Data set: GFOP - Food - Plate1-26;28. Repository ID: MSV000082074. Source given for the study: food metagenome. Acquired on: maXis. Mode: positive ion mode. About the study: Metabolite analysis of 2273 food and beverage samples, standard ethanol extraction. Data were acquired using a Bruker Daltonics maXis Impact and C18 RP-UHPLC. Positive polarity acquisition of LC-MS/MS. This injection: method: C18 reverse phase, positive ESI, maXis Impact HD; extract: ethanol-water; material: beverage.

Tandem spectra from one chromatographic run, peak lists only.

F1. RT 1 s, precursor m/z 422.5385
415.9717   20
289.9459   20
149.0114   90
131.0003   100

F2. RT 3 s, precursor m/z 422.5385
180.9922   19
167.0233   47
149.0121   50
131.0011   100

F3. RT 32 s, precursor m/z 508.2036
167.0899   12
166.0856   100
149.0607   9
121.0838   11
120.0805   84

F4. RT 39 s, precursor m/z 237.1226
149.0140   12
128.0220   5
121.0844   8
120.0795   100
103.0541   21
98.9745   7
97.0252   5

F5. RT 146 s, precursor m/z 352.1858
164.0460   6
163.0387   100
149.0114   8
145.0291   13
143.1175   11
136.0747   6
135.0411   11
131.0020   6
117.0344   8

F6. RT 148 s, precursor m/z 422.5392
393.9701   29
353.9536   27
167.0239   53
163.0417   31
149.0133   100
131.0022   79
112.9893   26

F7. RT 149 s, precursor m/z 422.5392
331.9517   19
180.9909   26
167.0202   30
149.0117   100
131.0001   78

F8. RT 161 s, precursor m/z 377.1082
231.0521   4
171.0646   5
159.0294   15
129.0534   100
129.0191   5
127.0367   12
109.0307   13
101.0603   9
97.0261   8
85.0302   5

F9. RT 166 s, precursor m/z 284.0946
163.0760   14
149.0126   6
132.0518   13
131.0496   100
103.0556   14

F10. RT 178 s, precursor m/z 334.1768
150.0621   14
149.0590   100
105.0346   23
86.0982   6

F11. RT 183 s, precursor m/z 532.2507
302.1315   7
301.1293   31
258.1572   8
232.1293   9
217.1154   12
187.0854   21
160.0937   9
159.0922   100
147.0428   9
130.0619   6

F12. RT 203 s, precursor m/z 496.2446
496.2443   100
480.2190   5
479.2196   19
426.1707   12
425.1701   34
408.1470   10
380.1514   7
323.0889   12
129.1371   12
112.1108   11
